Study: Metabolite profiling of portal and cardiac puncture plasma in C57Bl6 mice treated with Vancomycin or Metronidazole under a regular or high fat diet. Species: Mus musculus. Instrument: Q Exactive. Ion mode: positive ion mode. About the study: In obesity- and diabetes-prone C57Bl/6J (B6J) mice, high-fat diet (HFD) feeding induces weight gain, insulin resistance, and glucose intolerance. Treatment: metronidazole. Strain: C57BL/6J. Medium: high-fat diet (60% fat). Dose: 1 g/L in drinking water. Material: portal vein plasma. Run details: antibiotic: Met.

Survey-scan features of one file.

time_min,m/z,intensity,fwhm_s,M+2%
4.09,302.062,2.6e5,5,-
4.09,133.054,6.8e5,2,-
4.09,115.045,3.8e5,3,-
4.09,231.071,3.0e5,9,-
4.09,138.090,2.2e5,9,-
4.10,183.075,3.0e5,7,-
4.10,128.045,2.2e5,8,-
4.10,632.165,2.1e5,9,-
4.10,616.171,1.6e6,11,10
4.10,669.174,1.6e6,9,31
4.10,679.121,8.2e5,7,39
4.10,147.075,4.0e5,9,-
4.10,232.189,3.8e5,8,-
4.10,699.204,2.4e5,3,-
4.10,239.104,2.0e5,3,-
4.10,174.050,1.9e5,3,-
4.11,214.179,5.6e5,9,-
4.11,652.148,3.1e5,10,-
4.11,748.223,9.7e5,7,-
4.11,342.246,4.3e5,11,-
4.11,133.053,3.4e5,3,-
4.11,717.158,3.4e5,7,-
4.11,658.504,2.6e5,9,-
4.11,670.120,2.2e5,4,-
4.11,685.168,1.9e5,6,-
4.12,225.158,2.7e5,6,-
4.12,133.055,7.5e5,2,-
4.13,116.053,2.6e6,3,-
4.13,73.039,4.5e5,5,-
4.13,682.121,2.8e5,6,-
4.14,749.226,4.5e5,7,-
4.14,325.219,2.0e5,9,-
4.14,133.055,8.9e5,5,-
4.15,188.066,1.9e5,17,-
4.15,115.046,3.7e5,3,-
4.16,265.112,1.6e6,7,-
4.16,478.792,1.4e6,8,-
4.16,484.785,1.3e6,8,-
4.16,572.433,5.2e5,7,-
4.16,664.156,3.1e5,5,-
4.16,678.472,2.5e5,5,-
4.16,203.077,2.4e5,8,-
4.16,360.066,2.3e5,7,-
4.16,441.327,6.1e5,12,-
4.16,73.039,5.7e5,2,-
4.16,528.389,2.0e5,10,-
4.17,133.056,9.3e5,5,-
4.17,74.096,1.3e6,6,-
4.17,115.045,4.9e5,6,-
4.18,178.118,1.8e6,8,-
4.18,496.764,3.3e5,9,-
4.18,498.762,3.0e5,9,-
4.18,510.203,2.8e5,5,-
4.18,470.849,2.9e5,7,-
4.18,240.179,2.2e5,6,-
4.19,155.042,2.3e6,8,-
4.19,73.039,6.0e5,3,-
4.19,499.368,3.6e5,11,-
4.19,72.044,3.1e5,10,-
4.19,400.288,2.6e5,9,-
4.19,369.349,2.5e5,4,-
4.19,268.060,2.4e5,8,-
4.19,167.153,1.9e5,2,-
4.20,211.037,1.9e5,5,-
4.20,134.057,1.2e6,9,-
4.20,116.046,6.4e5,9,-
4.20,98.023,2.1e5,10,-
4.20,175.070,2.1e5,7,-
4.20,699.203,1.9e5,3,-
4.21,219.075,3.8e5,48,-
4.21,162.054,2.9e5,11,-
4.21,473.836,3.0e6,14,-
4.21,176.091,4.3e5,6,-
4.22,74.096,1.5e6,3,-
4.22,470.348,5.6e5,11,-
4.22,287.108,2.7e6,6,-
4.22,267.057,2.4e6,9,-
4.22,158.080,1.1e6,7,-
4.22,503.865,4.1e5,5,-
4.22,441.828,2.8e5,10,-
4.22,146.055,2.7e5,3,-
4.22,328.134,2.5e5,6,-
4.22,85.039,2.5e5,11,-
4.22,499.870,2.0e5,7,-
4.22,147.050,2.0e5,8,-
4.22,172.096,1.9e5,6,-
4.23,271.090,7.7e5,9,-
4.23,505.864,3.8e5,6,-
4.23,412.306,2.0e5,12,-
4.23,298.095,2.1e5,6,-
4.24,133.085,2.9e5,6,-
4.24,139.049,2.7e5,9,-
4.24,476.838,8.3e5,14,-
4.24,104.045,1.9e5,7,-
4.25,177.038,1.9e6,8,-
4.25,247.116,6.2e5,8,-
4.25,113.023,5.9e5,7,-
4.25,497.057,5.7e5,29,-
4.25,146.055,2.6e5,3,-
4.25,714.058,2.3e5,28,-
